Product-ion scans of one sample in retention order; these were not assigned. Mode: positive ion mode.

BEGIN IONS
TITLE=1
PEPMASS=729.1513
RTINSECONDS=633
206.1373 4
235.1537 4
337.1021 5
601.0527 4
679.4517 6
682.6434 4
685.3157 4
685.4384 66
686.4408 47
687.4343 7
705.4683 24
705.8198 11
706.1476 79
706.4825 100
706.8184 46
707.0466 5
707.1589 46
707.4883 16
710.8068 4
715.3803 4
725.1592 8
725.4877 22
725.5628 4
725.6017 7
725.8317 22
726.1610 14
726.5037 10
726.5901 5
727.4731 45
727.5745 4
END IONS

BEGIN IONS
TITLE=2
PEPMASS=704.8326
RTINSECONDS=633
99.0797 37
117.0904 31
175.1326 20
186.1236 23
215.1448 18
233.1748 24
244.1652 17
247.8287 32
267.1778 39
273.1870 25
305.8704 27
306.2050 18
325.2176 24
363.9159 15
365.1321 27
389.2528 23
409.2660 18
438.2897 29
447.2935 35
467.3085 30
496.3281 18
505.3342 31
525.3501 19
563.3763 26
621.4160 34
679.4612 38
698.8209 18
699.1634 21
704.8333 100
END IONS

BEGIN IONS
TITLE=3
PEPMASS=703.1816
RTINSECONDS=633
99.0805 41
117.0902 67
186.1254 54
233.1734 45
267.1771 49
305.8709 54
306.2080 36
331.2086 38
363.9171 41
365.1337 44
380.2447 43
389.2485 58
409.2697 58
438.2888 62
447.2933 69
448.3003 37
467.3102 97
496.3265 61
496.8310 41
505.3349 68
525.3524 62
554.3742 36
563.3785 52
583.8953 38
621.4165 62
622.4221 37
679.4572 100
680.4600 43
699.1672 38
699.4702 37
END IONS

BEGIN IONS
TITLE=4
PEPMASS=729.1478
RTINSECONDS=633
117.0925 3
158.9622 5
337.1015 7
343.0523 3
364.8181 4
365.1343 5
503.2717 4
570.9177 4
643.9343 4
669.6788 5
685.3283 4
685.4351 54
686.4382 43
687.4374 9
705.4797 6
705.8179 6
705.8663 3
706.1487 93
706.4853 100
706.7241 5
706.8193 52
707.1508 40
707.4877 16
707.5496 4
725.1533 11
725.3242 4
725.4879 11
725.5872 5
725.8300 18
726.1508 7
726.4303 3
726.5933 3
726.8441 5
727.1486 4
727.4756 43
727.5841 5
END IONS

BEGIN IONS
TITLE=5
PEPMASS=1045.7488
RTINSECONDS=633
87.0433 9
99.0774 12
117.0920 11
186.1210 7
371.2362 7
389.2531 11
447.2911 10
505.3332 15
563.3779 15
621.4191 22
622.4377 10
623.4395 7
679.4544 12
680.4639 12
737.5048 23
793.5479 8
795.5348 20
796.5468 10
853.5785 28
854.6111 12
911.6237 18
969.6548 15
970.6994 7
1023.7017 7
1024.1980 9
1027.7063 8
1028.7277 7
1036.7310 7
1042.2426 7
1042.7965 16
1043.7672 9
1045.7552 100
END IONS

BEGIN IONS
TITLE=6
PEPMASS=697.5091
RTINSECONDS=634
87.0443 24
99.0794 36
101.0954 24
115.0752 26
117.0894 57
157.1204 28
175.1355 43
186.1251 25
215.1468 45
233.1737 45
244.1688 29
247.8287 34
267.1795 43
273.1857 41
306.2051 24
351.2252 25
380.2442 24
380.7524 28
389.2527 30
409.2671 35
438.2877 100
447.2930 67
467.3086 65
487.3167 22
496.3243 57
496.8367 50
505.3330 28
525.3557 32
525.8555 30
554.3738 32
559.5123 34
563.3755 41
583.3941 24
621.4201 41
679.4664 26
695.2310 23
END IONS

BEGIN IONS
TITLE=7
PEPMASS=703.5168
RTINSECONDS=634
81.0310 43
99.0799 88
117.0901 100
157.1216 52
175.1316 48
215.1456 41
233.1771 57
244.1662 51
247.8289 52
267.1768 71
273.1884 56
305.8706 54
325.2175 58
363.9111 58
365.1348 81
380.2466 39
389.2514 68
409.2701 41
438.2863 61
447.2912 74
467.3051 46
496.3324 91
496.8309 40
505.3346 81
554.3683 39
563.3735 74
621.4147 65
679.4605 62
698.8237 37
699.1586 48
699.4877 40
END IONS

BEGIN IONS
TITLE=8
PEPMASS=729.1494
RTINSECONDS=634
87.0425 6
115.0769 7
117.0880 3
175.1338 3
226.9512 3
365.1339 3
619.4077 3
630.4310 3
685.4356 56
686.4409 27
687.4330 10
693.1617 3
699.4604 3
705.4619 6
705.8135 8
706.1516 94
706.2836 4
706.4823 100
706.8208 71
707.1520 28
707.4824 8
707.8257 5
710.8544 2
725.1625 6
725.4881 12
725.8228 12
726.1641 9
726.2747 3
726.5828 4
726.8552 4
727.4692 31
END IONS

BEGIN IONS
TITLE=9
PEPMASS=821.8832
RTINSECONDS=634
87.0433 16
108.0733 6
175.1314 7
365.1324 6
475.3003 5
481.8080 5
510.8392 5
563.3842 5
626.9312 6
683.4614 5
685.4244 6
706.1608 16
706.4839 15
762.5004 6
765.4938 7
779.4303 5
786.8744 5
797.4019 5
802.8913 10
806.5513 5
810.9762 6
813.4411 5
814.0280 5
814.2671 5
818.0734 6
818.5963 12
819.0821 5
819.5782 9
819.8983 32
820.0812 9
820.2306 21
821.8906 100
END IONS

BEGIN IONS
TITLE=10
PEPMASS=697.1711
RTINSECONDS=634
87.0447 37
99.0794 31
115.0750 23
117.0889 100
157.1237 41
186.1247 39
215.1448 24
244.1649 43
247.8317 46
248.1630 41
267.1760 50
273.1889 32
286.8574 36
305.8700 38
306.2093 42
325.2213 23
351.2296 37
380.2474 64
380.7509 38
389.2533 47
409.2686 71
409.7682 31
438.2920 44
438.7869 23
447.2942 81
467.3139 58
496.3332 34
505.3347 46
525.3538 27
525.8580 24
554.8774 26
559.5023 27
563.3809 39
583.3796 26
621.4056 38
679.4548 49
END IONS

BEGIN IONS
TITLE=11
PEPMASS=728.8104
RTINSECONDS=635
87.0434 6
244.1577 3
685.4356 42
686.4409 28
687.4449 8
705.4642 3
705.7975 4
706.1509 84
706.3954 5
706.4885 100
706.7086 2
706.8188 56
707.1456 27
707.2374 4
707.4867 12
707.7693 4
708.1627 4
724.8234 9
724.9985 4
725.1530 25
725.4897 39
725.5847 2
725.6693 2
725.8231 22
726.0156 3
726.1631 13
726.4991 8
726.5956 4
727.0613 2
727.1528 5
END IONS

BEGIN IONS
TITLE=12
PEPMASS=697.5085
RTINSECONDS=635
81.0318 44
87.0445 69
99.0805 49
117.0917 100
175.1331 56
233.1720 33
244.1680 27
248.1661 33
267.1806 50
273.1885 29
286.8623 35
302.2104 42
305.8730 51
342.2160 41
351.2254 36
363.9109 31
371.2436 29
380.2460 45
409.2687 83
409.7648 36
437.2851 32
438.2881 70
447.2928 90
467.3113 76
496.3324 63
496.8376 53
505.3336 63
525.3545 58
554.3713 30
554.8780 35
563.3802 39
583.8899 37
611.4137 29
621.4194 44
661.4496 28
679.4695 52
END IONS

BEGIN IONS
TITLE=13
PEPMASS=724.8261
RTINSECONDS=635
81.0320 7
87.0438 11
99.0774 6
233.1685 8
337.1026 9
439.2085 9
587.5494 7
657.8005 7
663.4647 7
680.4727 7
685.4371 97
686.4347 34
687.4517 15
706.1512 70
706.2538 7
706.4862 100
706.8186 31
707.1612 9
707.4804 14
715.7169 6
721.1509 8
721.5004 10
721.6163 7
722.1734 8
722.2615 10
722.5179 8
722.6227 9
723.1520 12
724.8201 65
END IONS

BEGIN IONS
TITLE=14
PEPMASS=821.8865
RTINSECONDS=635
87.0438 18
112.0270 5
175.0409 4
200.1178 5
237.1378 5
257.1643 10
313.2031 6
315.2053 6
338.1126 4
346.9128 4
399.1807 5
457.2908 5
524.8992 6
670.4649 5
705.4319 4
706.1501 8
706.5032 6
706.8249 7
803.2180 6
806.2122 7
810.1466 4
818.5889 7
819.0931 5
819.5812 4
819.6973 4
819.8512 5
819.9415 8
820.2331 19
821.8859 100
END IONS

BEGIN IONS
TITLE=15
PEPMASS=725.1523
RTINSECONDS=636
81.0279 5
87.0445 10
117.0898 8
185.1161 4
258.1665 4
273.1843 7
315.1994 8
644.9977 5
685.4377 67
686.4371 35
687.4490 7
705.4713 5
706.1519 100
706.4863 94
706.8162 77
707.1515 10
707.5059 6
721.5205 10
721.5770 5
721.6255 5
721.8530 5
722.1659 5
722.4942 7
722.7999 5
723.0152 6
723.1476 5
723.4990 15
725.1545 82
END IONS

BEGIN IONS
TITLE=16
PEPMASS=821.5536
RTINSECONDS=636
87.0446 19
101.1019 8
200.1217 7
215.1538 6
226.9464 13
305.8842 8
517.3159 6
706.1502 16
706.4780 7
706.8073 9
707.4980 10
734.1364 7
765.5042 6
778.7226 6
800.5309 7
802.8561 7
806.0529 8
817.6854 7
818.5788 8
818.6136 12
818.9418 8
819.2518 6
819.5949 10
819.7092 9
819.9073 33
821.5517 100
END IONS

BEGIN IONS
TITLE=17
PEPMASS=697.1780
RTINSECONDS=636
81.0299 52
87.0431 36
99.0801 57
115.0751 34
117.0914 100
157.1200 48
175.1302 50
186.1220 71
215.1431 43
233.1750 47
244.1626 54
247.8275 63
248.1669 72
267.1818 95
273.1866 88
305.8721 34
313.1959 44
325.2136 48
344.9012 53
380.2485 87
389.2528 62
409.2694 80
409.7672 36
438.2841 98
438.7905 53
447.3003 67
467.3103 75
496.3253 81
496.8378 44
505.3288 47
525.3542 70
554.3635 56
563.3814 42
564.3890 37
621.4128 64
679.4656 46
END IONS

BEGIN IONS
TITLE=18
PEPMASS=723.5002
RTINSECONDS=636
87.0429 9
175.1346 13
226.9618 7
273.1877 8
324.8835 11
337.1008 15
351.2255 10
487.3251 9
535.3812 8
561.3624 12
588.5450 12
685.4318 100
686.4435 63
704.4713 9
706.1528 58
706.4987 22
706.8168 15
707.1594 10
707.4685 10
719.5688 8
721.4707 7
721.5324 16
721.6547 9
723.4966 23
END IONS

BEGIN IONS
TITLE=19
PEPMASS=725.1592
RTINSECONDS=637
81.0308 10
87.0451 6
99.0813 6
101.0945 4
145.0847 4
175.1311 5
176.1381 5
200.1188 4
229.1456 8
258.1580 5
337.1044 4
452.7906 4
495.3182 5
588.5474 4
685.4362 50
686.4361 34
705.7977 4
706.1502 78
706.4857 65
706.8245 37
707.1502 24
707.4949 5
707.8235 5
721.5084 7
723.0331 5
723.1689 6
723.4999 28
725.1573 100
END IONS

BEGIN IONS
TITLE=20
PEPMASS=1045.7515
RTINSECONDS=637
87.0451 11
99.0816 8
115.0803 6
117.0902 9
157.1024 9
157.1238 9
175.1330 11
313.2013 9
389.2514 12
447.2908 16
448.2906 7
505.3336 12
506.3391 7
563.3723 16
621.4200 15
622.4148 14
679.4564 20
737.5012 13
738.4924 10
795.5406 25
796.5515 14
797.5588 8
853.5877 14
854.5811 8
911.6261 13
911.6553 12
912.6403 9
969.6689 15
1027.7188 7
1043.2762 13
1044.2227 10
1045.7550 100
END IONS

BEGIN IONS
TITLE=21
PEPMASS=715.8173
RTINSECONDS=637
81.0306 29
99.0810 27
101.1018 13
175.1287 16
215.1442 12
226.9564 16
286.8566 22
295.8599 11
297.9552 15
321.2095 11
337.0999 13
338.1063 11
373.2140 12
380.2497 18
389.2427 13
465.2961 14
467.2990 14
495.8315 12
516.3536 11
604.4235 18
621.4156 12
645.9326 12
690.4677 14
692.1647 13
708.5129 16
712.1415 21
712.4733 53
712.5740 15
712.8066 27
713.4614 19
713.5361 14
714.1605 18
715.8169 100
END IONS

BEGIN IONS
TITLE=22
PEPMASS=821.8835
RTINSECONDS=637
81.0315 8
87.0439 10
99.0792 4
117.0927 5
258.1164 4
267.1872 5
276.8456 7
313.2015 4
337.0988 9
344.8944 5
373.2498 4
380.2505 4
510.3032 8
519.3431 4
632.4203 4
651.4114 5
706.1429 8
706.4764 5
798.0669 5
803.1985 8
818.1432 5
818.2542 5
818.5720 13
819.2360 4
819.6868 5
819.7548 4
819.8981 31
820.0534 4
820.2308 45
821.8848 100
END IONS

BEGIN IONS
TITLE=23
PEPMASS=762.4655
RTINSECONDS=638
99.0828 3
101.0710 100
148.9315 4
223.1241 4
266.8416 3
365.0983 3
421.2378 8
445.2332 6
460.3329 4
488.3047 6
519.8300 3
681.4786 4
699.4703 3
701.4930 5
706.0815 4
706.1495 46
706.2423 4
706.4872 50
706.8272 25
707.1613 16
707.4903 16
707.8243 5
725.4907 4
727.9772 4
730.4976 5
740.0087 4
740.5316 4
758.4915 7
758.8602 8
759.0552 3
759.5067 5
759.8668 4
760.0444 4
760.1807 4
END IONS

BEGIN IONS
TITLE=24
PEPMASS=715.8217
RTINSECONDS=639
87.0414 12
99.0806 15
186.1286 6
265.1824 7
279.1930 9
286.1897 6
305.2022 7
315.2006 10
316.1670 7
316.2004 10
337.1002 12
374.2473 7
389.2487 17
417.2482 8
418.2416 7
447.3121 6
466.3989 7
481.3123 11
505.3303 9
621.4203 6
649.4083 9
679.4287 7
700.1463 10
700.4327 6
708.5129 6
712.1292 6
712.4803 17
712.8445 10
712.9859 13
713.1537 7
713.3640 6
713.4677 8
714.1661 19
715.8163 100
END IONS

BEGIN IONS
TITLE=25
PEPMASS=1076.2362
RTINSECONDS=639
81.0312 3
87.0455 12
164.9235 3
173.1168 3
175.1234 4
203.1320 5
261.1096 4
299.0638 3
313.2105 4
346.9992 4
368.9247 4
472.9049 3
533.3141 3
583.9752 5
649.4133 3
705.7929 5
706.4763 6
707.1626 4
737.5167 3
740.0075 3
899.9647 4
966.1216 4
989.1589 4
1047.7330 22
1048.0203 4
1048.2382 20
1048.7191 13
1053.2437 4
1064.1940 4
1066.2849 4
1072.7236 3
1073.2330 10
1073.6110 4
1073.7515 16
1074.2616 13
1076.2261 100
END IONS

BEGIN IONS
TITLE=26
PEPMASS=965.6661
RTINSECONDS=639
157.1148 11
158.1255 8
191.0990 8
226.1190 7
226.9556 14
313.1061 11
325.1890 10
393.1188 7
481.0295 7
533.4518 7
585.3628 10
706.1473 11
706.4793 11
726.9692 6
762.9263 6
826.3422 6
861.2736 7
917.3084 7
918.6270 6
919.0101 7
930.9200 7
932.6655 10
932.7159 7
938.6368 6
940.0092 8
943.1549 8
944.6527 6
961.1461 10
961.2262 8
961.6825 9
961.7842 9
962.1697 18
962.6549 14
963.1664 11
963.6748 18
965.6657 100
END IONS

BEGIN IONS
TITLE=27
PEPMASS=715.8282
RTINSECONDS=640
81.0337 21
87.0427 38
200.1283 18
238.0123 10
294.9480 10
315.2094 16
363.9043 10
389.2498 16
447.3145 10
466.3040 16
495.3149 13
505.3310 15
611.4404 12
623.4132 10
676.8862 10
690.7640 10
697.8175 11
703.9335 10
712.4741 29
714.1786 36
715.8198 100
END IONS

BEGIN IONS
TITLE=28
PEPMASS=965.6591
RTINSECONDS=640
86.9952 8
157.1212 7
159.1318 10
175.0345 7
218.1510 7
219.9997 6
233.0758 7
353.2208 6
365.1470 7
386.9814 6
469.3303 6
679.0403 6
702.6021 8
706.1052 6
726.9913 7
791.4933 8
794.4691 6
824.5390 8
878.5696 6
918.6195 10
931.6335 10
932.6459 8
942.6197 9
943.1372 8
943.6649 26
961.0616 6
961.1810 15
961.6463 19
962.1630 9
962.5479 8
962.6684 15
963.0741 7
963.1828 25
963.6321 6
963.6962 30
965.6606 100
END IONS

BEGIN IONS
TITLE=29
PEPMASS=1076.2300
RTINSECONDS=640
87.0461 3
102.0720 2
117.0974 3
203.1302 2
215.0731 2
301.7002 3
365.8574 2
443.7927 2
568.4763 3
706.1621 2
706.8283 2
851.5594 3
862.2773 2
881.5914 4
939.6354 2
1029.7104 3
1032.2198 2
1035.0397 3
1040.7356 3
1047.7328 13
1048.2418 7
1048.7385 5
1049.2716 2
1052.7233 4
1053.2516 6
1053.7131 3
1054.2135 2
1054.6990 3
1073.1045 4
1073.2517 20
1073.3787 3
1073.6077 2
1073.7511 32
1074.2659 24
1074.4413 2
1076.2377 100
END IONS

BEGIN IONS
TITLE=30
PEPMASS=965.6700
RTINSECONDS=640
87.0457 9
226.9542 14
287.1896 8
290.9699 12
337.0882 7
355.2503 6
371.2412 8
407.2530 6
585.0092 7
706.1685 12
706.4956 6
716.1374 7
759.0214 7
784.6358 8
786.5306 8
819.2312 6
832.9990 9
887.6332 6
913.6367 8
922.6546 7
930.6290 8
942.6685 7
943.1443 6
960.6530 9
961.1870 11
961.5348 7
961.5813 7
961.6846 8
962.1628 9
962.6730 16
963.1459 10
963.2188 7
963.6638 7
963.7057 8
963.7843 8
965.6628 100
END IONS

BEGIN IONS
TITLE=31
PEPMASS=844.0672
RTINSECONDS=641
87.0460 26
99.0800 16
158.9651 26
189.0083 13
203.1323 14
215.1439 15
265.1719 16
320.2469 18
362.9389 17
565.4352 13
611.9737 14
652.9455 15
704.9905 16
706.4665 28
710.3478 15
724.2593 18
773.2901 13
791.5165 13
802.5618 14
807.0538 14
820.5532 16
821.0534 15
821.5575 27
821.8881 17
822.5500 61
825.5947 19
840.1795 21
840.5998 18
840.8967 21
841.0823 52
841.2386 34
841.5652 35
841.8970 36
842.2404 21
844.0665 100
END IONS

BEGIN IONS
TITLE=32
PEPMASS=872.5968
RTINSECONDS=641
90.9769 19
139.0675 25
215.0697 20
337.1093 44
342.0987 20
437.2741 17
509.8363 22
513.0186 20
545.3712 23
559.5163 100
560.5145 28
572.3406 24
579.4158 15
664.7830 23
706.4821 59
706.8286 15
721.5162 16
735.4970 15
756.5106 18
783.8633 16
802.6837 19
821.8945 17
838.6113 15
867.5132 17
868.5754 34
868.8290 15
869.2688 25
869.4062 22
869.6201 24
870.1160 22
870.5889 53
870.7244 15
870.9291 31
END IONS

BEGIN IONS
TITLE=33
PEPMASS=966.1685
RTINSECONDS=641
99.0817 11
101.0968 7
157.1198 8
175.1312 6
180.1087 8
190.0484 6
205.1630 7
371.2338 9
487.3522 6
511.9839 6
640.7352 7
643.4615 6
764.8443 7
811.5510 7
878.5687 7
881.0897 8
902.1030 8
913.6429 6
921.6074 8
930.6338 8
943.1606 13
944.1959 6
944.6556 6
960.7623 6
961.4149 8
961.6896 9
961.7704 8
962.1523 10
962.6759 6
962.8361 12
963.1900 25
963.5147 14
963.6884 33
964.1934 23
964.3033 7
966.1692 100
END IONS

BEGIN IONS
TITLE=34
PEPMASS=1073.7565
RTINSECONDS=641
87.0447 100
101.0993 14
117.0942 35
175.1374 25
200.1190 12
240.1678 17
327.1828 12
352.8986 21
445.2903 13
538.8398 12
611.4204 13
621.4214 13
679.4624 13
706.3248 15
726.1707 15
729.8876 13
735.4944 13
768.9365 13
793.5528 19
861.6147 19
861.9139 14
909.5941 16
910.5764 13
913.6126 12
950.8844 23
989.1757 16
989.6826 21
989.9709 18
1026.4343 15
1052.7083 38
1053.2224 18
1055.7369 14
1069.9432 14
1071.1897 12
1071.2328 15
1073.7708 87
END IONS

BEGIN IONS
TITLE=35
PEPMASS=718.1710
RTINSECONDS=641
81.0310 17
87.0428 25
99.0832 11
117.0905 18
127.0859 6
175.1275 6
200.1093 6
247.8338 6
287.7002 6
321.1915 8
371.2381 7
380.2452 7
438.2919 9
447.2927 9
455.2943 8
467.3156 8
505.3471 7
524.8552 7
525.8609 7
533.3218 7
553.3684 7
621.4285 10
663.4624 6
681.8912 6
714.8073 7
715.4247 6
715.4869 100
715.6173 14
715.8226 55
716.1533 72
716.4995 14
END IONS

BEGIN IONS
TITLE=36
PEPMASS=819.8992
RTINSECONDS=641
87.0433 86
117.0963 20
133.0573 25
259.1343 20
295.8607 21
316.7134 22
445.2262 24
458.3803 22
597.8843 20
637.0495 21
683.9578 20
706.1215 23
706.4849 63
731.5104 20
737.4958 23
738.5277 21
799.3184 21
806.0104 22
806.1234 20
815.5634 52
815.6876 30
816.0736 65
816.1779 21
816.5499 37
816.7061 39
817.6989 25
818.1114 20
818.2421 59
819.9049 100
END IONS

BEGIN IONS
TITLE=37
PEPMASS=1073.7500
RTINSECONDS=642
87.0409 10
99.0800 10
319.2000 10
343.2070 11
359.2130 8
363.0314 10
365.1392 7
371.2470 10
387.2563 8
530.8360 9
624.0739 9
649.4334 12
706.1500 9
737.5164 9
793.5410 9
853.5798 15
891.6104 8
913.6544 10
972.6481 7
982.2134 8
1024.7117 12
1027.7153 10
1036.3000 8
1047.7134 8
1052.7109 21
1053.2365 9
1053.2960 9
1053.7391 7
1054.2319 8
1070.2450 10
1070.7858 9
1071.1545 7
1071.2892 8
1071.7622 11
1072.0441 13
1073.7565 100
END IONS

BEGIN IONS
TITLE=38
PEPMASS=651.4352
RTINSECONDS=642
337.0286 3
337.1055 100
337.1867 2
338.1081 17
647.4437 5
647.7664 3
648.1060 4
648.4297 4
649.3649 2
649.4210 4
END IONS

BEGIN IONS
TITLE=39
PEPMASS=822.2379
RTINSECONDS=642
87.0453 25
99.0778 8
101.0714 9
200.1263 8
203.1351 9
226.9554 7
258.1591 7
337.1082 11
417.2569 10
423.2847 7
446.2002 7
597.8940 7
657.3770 7
680.1707 9
684.9541 7
705.7604 7
706.1484 7
712.9929 10
725.8181 7
777.5217 8
795.5490 8
803.5606 8
806.1275 7
806.2218 11
815.5441 7
818.5451 13
819.6705 8
819.9159 21
820.2264 34
820.5685 49
822.2293 100
END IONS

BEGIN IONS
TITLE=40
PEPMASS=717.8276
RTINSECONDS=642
87.0450 26
101.0897 7
115.0747 8
117.0933 13
157.1208 9
233.1750 10
244.1866 12
247.8229 6
257.1661 9
264.1950 7
337.1103 17
371.2459 7
389.2583 7
438.2961 8
447.3062 9
466.3122 12
487.3258 6
495.3326 9
524.2858 7
524.3573 7
525.3486 11
591.3686 9
603.4167 7
655.9402 7
677.4611 8
679.4493 9
680.4750 8
685.2707 6
701.3334 6
714.1602 12
714.4916 10
715.3965 7
715.4921 63
715.8161 100
716.0897 8
716.1534 47
END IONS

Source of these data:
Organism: Homo sapiens
MS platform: maXis
Study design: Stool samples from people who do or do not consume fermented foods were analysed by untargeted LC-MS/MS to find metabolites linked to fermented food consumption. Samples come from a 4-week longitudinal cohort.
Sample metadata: material: feces
Project: Danone fermentation study
Accession: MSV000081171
